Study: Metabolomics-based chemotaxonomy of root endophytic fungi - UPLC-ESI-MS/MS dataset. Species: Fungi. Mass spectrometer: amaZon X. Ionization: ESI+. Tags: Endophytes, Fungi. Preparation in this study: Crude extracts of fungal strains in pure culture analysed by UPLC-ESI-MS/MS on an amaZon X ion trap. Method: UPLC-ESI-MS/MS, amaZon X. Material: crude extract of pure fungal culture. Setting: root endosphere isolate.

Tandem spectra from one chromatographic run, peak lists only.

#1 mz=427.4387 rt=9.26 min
349.244:338 350.216:113 367.215:999 368.216:247 369.199:35 385.212:60 409.232:147 410.231:39

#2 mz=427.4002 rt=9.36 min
349.221:349 350.222:137 367.233:999 368.216:251 384.264:34 385.242:49 386.224:22 408.190:42 409.212:166 410.231:139

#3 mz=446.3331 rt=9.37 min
196.053:58 197.165:21 214.063:23 349.228:41 356.234:51 357.217:26 367.240:52 385.205:58 386.288:22 392.249:26 409.223:36 410.252:174 411.251:71 412.305:82 426.290:45 427.264:173 428.240:999 429.231:358 430.257:37

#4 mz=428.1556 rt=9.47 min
196.085:97 214.069:26 215.166:27 265.138:35 349.187:38 356.193:94 357.236:33 367.238:93 368.282:34 374.212:23 382.274:73 383.216:28 384.279:674 385.268:216 392.231:154 393.230:59 409.349:31 410.234:999 411.216:240

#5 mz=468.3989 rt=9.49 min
218.067:413 219.049:48 221.022:27 235.989:23 255.048:203 256.001:26 367.178:24 387.304:41 403.302:20 406.201:999 407.233:298 421.369:24 422.304:23 433.991:42 449.253:51 450.189:524 451.197:214 453.302:34

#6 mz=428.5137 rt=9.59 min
196.113:68 214.068:91 215.125:25 349.190:24 356.177:415 357.127:79 366.271:26 367.232:103 368.220:35 384.251:106 385.315:20 392.260:99 393.210:63 409.253:36 410.201:999 411.192:232 412.240:107

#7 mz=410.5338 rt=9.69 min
161.114:32 171.133:24 182.092:27 199.177:52 214.092:224 215.119:115 223.091:44 224.111:32 265.104:88 269.127:22 283.108:74 309.210:25 321.152:20 337.183:25 349.188:159 350.219:32 354.202:20 364.088:21 366.217:24 373.204:52 382.179:26 383.296:33 391.264:127 392.219:999 393.249:247

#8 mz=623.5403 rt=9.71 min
276.084:68 335.076:51 351.092:72 369.147:440 376.088:65 405.107:60 419.132:78 423.150:999 424.162:107 441.130:126 452.210:72 463.303:49 477.210:357 478.163:117 481.398:65 495.185:374 496.163:51 507.187:71 551.141:831 552.108:132 569.177:531 570.201:162 571.054:49 576.174:74 589.274:67 604.287:50 605.221:98 606.302:108

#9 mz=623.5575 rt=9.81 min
349.187:202 369.091:187 419.166:179 423.170:709 425.324:172 438.155:122 456.385:194 469.164:157 477.228:284 495.157:367 518.745:135 551.103:419 552.128:146 565.201:120 567.318:138 569.230:293 577.162:256 578.016:152 579.202:237 587.255:283 588.255:255 589.260:198 592.376:125 604.094:205 604.338:147 605.312:405 606.320:999 607.255:386

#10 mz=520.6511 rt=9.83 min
184.052:254 502.287:999 503.301:258 504.263:57

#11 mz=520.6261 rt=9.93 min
184.062:207 194.966:46 227.131:43 257.204:56 266.115:43 332.236:55 348.022:43 356.379:78 377.214:37 401.249:36 410.130:38 417.360:43 427.133:49 437.321:39 448.362:54 459.655:66 461.249:51 462.242:56 465.347:44 474.027:48 476.154:37 483.247:167 484.264:81 485.289:48 501.278:173 502.296:999 503.269:586 504.274:133

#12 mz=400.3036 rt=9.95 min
170.113:111 214.046:20 296.309:20 340.196:92 341.196:28 354.214:26 364.201:96 365.204:36 382.210:999 383.185:240

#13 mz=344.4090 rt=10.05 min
100.050:110 120.086:999 121.146:20 123.144:22 163.113:80 186.174:50 199.022:21 239.990:69 255.146:44 259.209:42 267.209:23 273.303:21 282.267:115 283.268:56 297.054:34 298.308:47 300.330:963 301.340:109 314.084:33 320.741:53 326.099:55 327.184:49

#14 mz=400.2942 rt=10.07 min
115.096:26 170.102:113 171.005:27 189.169:25 214.113:47 270.206:40 271.125:37 272.087:67 273.029:23 281.182:37 292.070:50 296.289:873 297.232:182 299.205:110 326.116:28 326.308:25 340.193:76 341.050:31 354.103:41 358.139:22 364.251:124 365.241:35 369.244:158 370.261:26 380.190:154 381.188:233 382.165:999 383.196:274

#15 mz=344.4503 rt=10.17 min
120.082:140 184.186:347 185.227:47 186.194:999 187.173:175 202.178:134 209.116:22 240.222:102 261.991:21 298.211:52 298.360:20 299.215:27 300.315:79 325.244:28 329.147:23 342.374:207

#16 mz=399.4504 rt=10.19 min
199.022:457 200.043:102 243.038:34 299.089:999 300.136:118 369.363:21 380.283:72 381.215:60 382.170:69

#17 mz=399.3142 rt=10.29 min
149.085:27 162.897:21 170.034:22 199.011:101 199.994:28 212.999:24 227.114:23 296.294:48 299.118:999 300.062:44 301.201:32 335.080:23 338.297:25 351.290:22 367.351:31 369.240:54 379.242:75 380.159:117 380.381:24 381.064:38 381.324:54 382.207:82

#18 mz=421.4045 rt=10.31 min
146.975:57 170.137:28 202.962:48 221.002:34 231.145:46 276.227:43 305.141:29 311.146:31 321.112:239 323.263:29 328.045:55 330.051:176 332.127:48 335.169:48 337.231:32 351.249:41 365.204:33 374.086:60 376.086:211 377.044:37 379.084:28 385.209:46 393.292:40 394.265:26 401.093:39 402.222:999 403.203:251 404.268:56

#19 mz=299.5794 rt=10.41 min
157.091:621 177.022:175 179.021:230 201.084:110 207.082:100 225.000:117 234.991:168 239.114:62 244.928:685 253.143:37 269.897:269 270.974:381 272.022:259 279.178:203 280.104:26 281.235:49 282.331:999

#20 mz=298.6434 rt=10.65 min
113.008:83 140.865:71 158.178:113 161.141:79 167.115:90 171.021:81 184.897:125 186.200:150 199.092:210 200.085:60 202.928:173 207.178:87 211.022:57 230.209:77 233.240:104 245.178:85 253.089:134 261.189:419 263.240:100 270.267:460 271.178:61 277.213:790 278.073:217 278.297:234 279.134:999 280.200:515 280.896:56 282.254:183

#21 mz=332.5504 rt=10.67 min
192.166:51 228.977:21 240.217:999 241.260:100 261.262:24 275.221:37 285.163:30 313.131:104 314.202:27

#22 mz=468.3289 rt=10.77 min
166.079:72 227.183:31 234.061:29 236.029:290 250.012:51 255.111:36 283.132:32 325.110:61 327.169:51 338.240:24 384.200:28 390.163:49 394.151:305 395.123:62 406.348:49 422.362:28 424.233:457 425.224:112 426.260:23 432.226:275 433.276:103 435.150:50 448.173:357 449.206:195 449.827:35 450.206:999 451.208:204 452.185:131

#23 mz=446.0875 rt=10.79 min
214.101:27 215.150:39 330.199:103 356.215:102 357.200:22 392.234:71 393.226:24 408.239:32 410.237:308 411.257:79 426.229:165 427.264:66 428.232:999 429.244:290

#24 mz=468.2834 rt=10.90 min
198.893:198 236.047:78 241.129:40 242.846:164 283.070:43 285.152:36 311.034:663 312.090:67 313.188:64 329.215:38 355.049:999 356.025:154 357.080:766 369.219:53 385.232:94 407.245:46 408.152:56 410.174:74 411.803:36 415.387:58 424.171:45 425.162:42 432.195:79 433.147:73 449.228:266 450.187:374 451.234:236 459.147:38

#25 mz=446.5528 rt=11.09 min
214.092:161 215.157:104 233.181:79 338.235:55 339.190:25 356.216:669 357.208:163 374.169:49 392.278:45 400.257:103 401.290:42 410.264:653 411.255:199 428.240:999 429.203:233

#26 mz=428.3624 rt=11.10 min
170.112:31 173.161:46 214.092:190 215.152:211 231.178:27 233.166:304 234.225:33 259.146:54 282.291:26 324.332:448 325.346:126 326.225:27 338.185:73 356.197:680 357.214:89 366.290:23 367.248:37 368.340:24 392.232:152 393.247:38 400.283:190 401.309:38 408.231:46 409.264:86 410.232:999 411.210:237 412.250:37 412.489:23

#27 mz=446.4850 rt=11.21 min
213.148:22 214.058:111 215.107:78 231.196:27 233.191:60 253.100:26 338.180:114 356.199:624 357.168:98 357.337:27 374.208:271 375.239:44 382.277:21 391.284:22 392.182:81 393.319:45 400.294:89 401.280:26 409.232:64 410.213:577 411.234:190 427.306:109 428.227:999 429.258:283 430.303:71

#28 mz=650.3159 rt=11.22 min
236.062:999 237.071:72 238.145:41 266.133:34 272.136:31 294.034:139 379.368:39 419.679:28 505.389:46 535.797:22 548.355:68 549.407:44 574.343:59 574.471:25 585.301:24 586.082:29 587.346:28 590.368:31 604.409:67 612.290:31 631.323:48 631.912:26 632.372:55 633.356:33 648.112:21

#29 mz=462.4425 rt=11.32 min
146.112:57 227.200:22 243.141:27 253.183:76 255.266:34 257.108:55 263.154:36 271.124:44 299.194:82 317.173:41 330.154:35 335.155:28 336.167:22 356.207:22 380.224:31 384.223:41 398.264:107 402.211:90 403.205:27 408.244:63 416.278:147 426.239:249 427.240:54 443.713:33 444.215:999 445.205:224 446.224:61

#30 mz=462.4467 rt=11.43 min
146.129:95 199.029:22 227.086:21 253.135:53 255.103:31 257.121:45 271.167:69 281.108:24 299.143:62 317.147:51 318.117:24 330.207:25 335.112:20 370.237:30 372.212:22 384.196:36 398.258:119 399.195:29 400.274:22 402.233:76 408.251:53 416.206:85 426.201:179 427.298:43 444.221:999 445.216:220

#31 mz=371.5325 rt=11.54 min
149.136:222 159.111:115 161.027:100 163.089:111 187.080:171 189.128:88 201.140:72 203.173:122 207.083:114 215.122:86 217.141:140 221.075:68 233.060:64 235.200:66 239.183:119 247.145:155 257.262:67 261.196:354 268.285:77 275.128:80 289.139:141 297.205:565 298.230:100 325.248:81 335.209:263 352.269:500 353.212:999 354.296:138

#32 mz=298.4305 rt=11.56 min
111.147:205 131.111:185 133.174:336 201.053:195 214.053:173 215.100:161 224.209:147 236.084:232 241.111:227 242.115:135 242.308:124 243.022:123 254.304:116 257.179:130 268.058:247 269.084:217 271.332:255 278.272:147 279.065:492 280.249:451 281.292:321 282.240:145 283.331:999

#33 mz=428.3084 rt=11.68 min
138.009:54 161.122:147 168.072:535 169.079:55 189.123:67 194.082:227 196.027:43 214.099:48 229.119:105 243.105:41 261.116:284 262.164:62 314.208:63 325.121:88 326.225:50 338.179:53 356.206:127 372.212:74 382.240:245 383.213:65 384.300:51 392.234:260 393.238:86 400.266:47 408.242:79 409.255:97 410.206:999 411.224:254

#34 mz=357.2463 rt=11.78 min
109.147:88 119.155:92 135.114:124 137.148:84 149.151:183 159.106:94 161.188:101 163.108:136 165.082:130 173.093:77 175.157:112 177.175:87 189.123:375 203.160:158 207.168:76 215.205:92 217.194:302 229.189:140 243.208:192 247.151:121 257.189:136 261.191:98 275.216:130 297.208:137 299.263:682 300.247:108 339.237:999 340.271:92

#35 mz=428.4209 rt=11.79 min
126.057:69 152.128:51 161.112:100 168.072:467 169.129:45 189.109:45 194.073:261 196.072:91 217.181:31 231.205:26 243.222:37 261.150:135 283.190:26 314.158:92 315.166:39 320.189:25 338.178:76 356.227:74 382.260:214 383.213:43 384.235:33 390.302:64 392.231:301 393.292:56 408.205:73 409.288:145 410.216:999 411.204:263

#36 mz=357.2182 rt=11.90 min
135.118:177 147.104:148 161.110:184 163.113:204 173.051:195 203.209:144 206.989:146 215.134:257 217.150:147 219.160:109 227.148:196 229.169:325 243.254:136 245.162:141 254.153:109 257.265:138 263.242:177 281.245:172 297.210:247 299.222:618 301.357:135 312.232:136 313.086:166 337.214:924 338.362:166 339.328:999 340.111:119 346.241:105

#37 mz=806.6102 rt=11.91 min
266.072:117 284.159:42 384.129:808 385.090:166 386.101:23 402.199:22 545.191:370 546.197:101 547.377:22 563.271:34 645.242:999 646.257:241 647.248:53 744.508:27 762.382:27 786.343:34 787.458:23 788.435:28 789.387:20

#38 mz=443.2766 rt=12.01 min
146.112:53 243.166:77 255.053:66 272.008:56 281.080:54 299.079:82 301.055:74 311.215:55 315.044:55 353.361:58 368.267:73 382.146:52 384.150:56 385.255:74 395.380:77 396.221:239 398.135:103 400.274:51 406.308:71 407.270:113 408.163:146 410.086:60 414.319:64 423.188:406 423.337:90 424.308:137 425.270:429 426.237:999

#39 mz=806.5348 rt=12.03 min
384.150:753 434.157:99 510.226:97 531.276:121 545.200:432 563.161:102 591.215:107 616.504:103 645.239:999 646.244:265 687.307:99 689.414:114 744.384:120 745.396:159 747.570:138 748.337:119 760.338:121 761.495:142 769.369:189 770.426:192 775.260:99 786.322:411 787.146:231 787.421:463 787.612:123 788.119:129 788.424:403 789.392:297

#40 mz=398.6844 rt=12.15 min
156.108:70 157.145:37 168.071:97 199.108:27 200.029:252 201.144:68 213.208:65 217.075:79 225.269:63 231.094:30 232.060:36 243.116:60 248.065:30 260.102:33 269.173:36 272.177:39 284.085:30 285.110:32 324.139:60 339.208:33 341.181:30 355.175:189 357.183:139 370.276:176 371.279:59 380.220:999 381.199:242 382.355:34

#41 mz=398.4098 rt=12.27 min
149.105:39 156.044:74 168.103:124 200.032:200 201.101:54 214.102:304 215.126:46 217.008:52 223.991:40 225.155:59 231.151:46 269.285:56 270.124:52 299.150:38 308.145:41 309.166:54 312.172:51 313.136:56 324.181:44 326.300:55 337.242:50 355.114:57 356.257:48 370.269:337 378.261:37 379.243:138 380.232:999 381.246:116

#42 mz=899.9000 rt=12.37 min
418.145:28 470.301:38 472.252:123 473.286:36 593.293:32 649.355:29 665.406:61 667.272:46 721.314:27 737.297:50 738.338:45 791.475:33 803.516:32 809.471:330 810.431:194 811.459:44 825.496:29 827.400:542 828.453:263 829.502:28 830.444:44 837.627:33 855.463:43 863.394:86 864.482:114 879.457:43 881.503:999 882.461:491

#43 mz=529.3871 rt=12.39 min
235.102:29 243.060:45 341.063:243 342.000:30 411.132:94 412.148:140 439.162:122 440.104:47 455.197:116 456.205:53 457.157:38 458.105:852 459.110:201 460.106:39 465.133:71 466.223:31 469.017:33 471.187:32 481.124:111 482.119:65 483.143:999 484.146:274 485.152:63 486.141:33 495.230:74 497.179:33 510.247:57 511.374:61

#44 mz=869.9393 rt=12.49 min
440.229:25 458.267:83 472.245:81 565.273:125 566.211:45 579.339:25 580.286:23 593.239:23 619.318:26 637.296:51 638.326:36 663.414:36 725.364:190 726.364:104 727.380:59 753.447:46 754.447:33 779.470:60 780.495:28 797.455:999 798.427:525 799.391:173 800.436:56 825.471:64 826.501:46 833.392:32 851.434:144 852.505:59

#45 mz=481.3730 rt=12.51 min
256.178:25 283.067:32 325.210:22 355.208:999 356.188:288 357.237:41 364.089:36 401.300:23 407.210:41 410.018:23 421.252:39 423.219:21 436.200:36 448.193:155 450.233:75 451.337:30 453.339:42 462.335:39 463.344:126 464.337:100 465.289:87

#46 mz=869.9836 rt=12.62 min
458.228:55 472.257:96 473.318:24 565.265:68 566.240:24 579.175:44 580.196:27 637.251:69 638.313:29 651.268:27 663.385:31 725.354:153 726.376:99 727.421:60 753.443:61 754.387:30 779.484:75 780.389:41 797.428:999 798.389:522 799.398:162 800.451:26 807.455:28 825.421:46 826.437:55 850.417:25 851.405:142 852.453:91

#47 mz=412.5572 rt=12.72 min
170.120:60 180.107:23 182.072:60 197.178:24 201.237:23 212.161:27 213.113:34 214.062:294 215.021:46 216.022:24 217.144:74 224.051:34 225.204:26 242.089:22 242.992:26 247.997:22 300.178:25 340.284:24 355.109:32 371.089:22 377.243:35 378.276:25 384.259:158 385.251:36 394.231:999 395.246:199 396.180:35 403.741:28

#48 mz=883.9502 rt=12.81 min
418.220:22 472.230:160 473.233:40 579.272:102 580.252:39 581.143:27 593.317:59 649.321:40 651.272:48 660.332:29 665.477:22 677.414:33 739.352:139 739.479:24 740.423:65 741.322:30 767.403:43 768.440:26 793.455:38 811.464:999 812.424:550 813.438:122 814.450:28 839.475:80 840.393:37 847.555:29 865.541:87 866.504:92

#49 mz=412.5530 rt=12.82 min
170.085:72 182.136:82 183.110:26 196.150:27 199.186:26 201.131:45 213.203:45 214.077:262 215.125:30 217.201:65 225.128:69 231.137:33 232.066:32 243.152:48 248.114:26 269.090:39 300.173:39 302.180:27 324.147:95 340.165:32 355.154:225 371.266:78 384.268:174 385.226:39 393.276:79 394.211:999 395.279:233 396.281:53

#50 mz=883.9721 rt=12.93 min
472.205:136 473.238:60 579.230:134 580.268:34 593.287:36 607.228:24 623.266:25 649.338:30 651.297:52 652.361:27 660.307:25 665.339:25 677.271:25 678.348:25 739.386:140 740.435:114 741.381:60 793.475:53 794.582:33 811.446:999 812.467:498 813.442:222 814.417:31 839.404:50 840.453:33 847.456:25 865.459:173 866.406:64

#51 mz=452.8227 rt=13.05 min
281.068:85 295.099:438 297.170:111 309.152:999 310.362:295 311.204:192 313.120:108 313.388:473 325.118:518 337.163:104 339.063:130 383.235:100 408.208:103 410.193:386 411.156:996 413.175:871 430.877:92 431.227:101 432.024:316 432.408:202 432.810:232 433.042:230 433.272:154 434.216:184 434.410:199 435.018:238 450.654:86 451.184:164
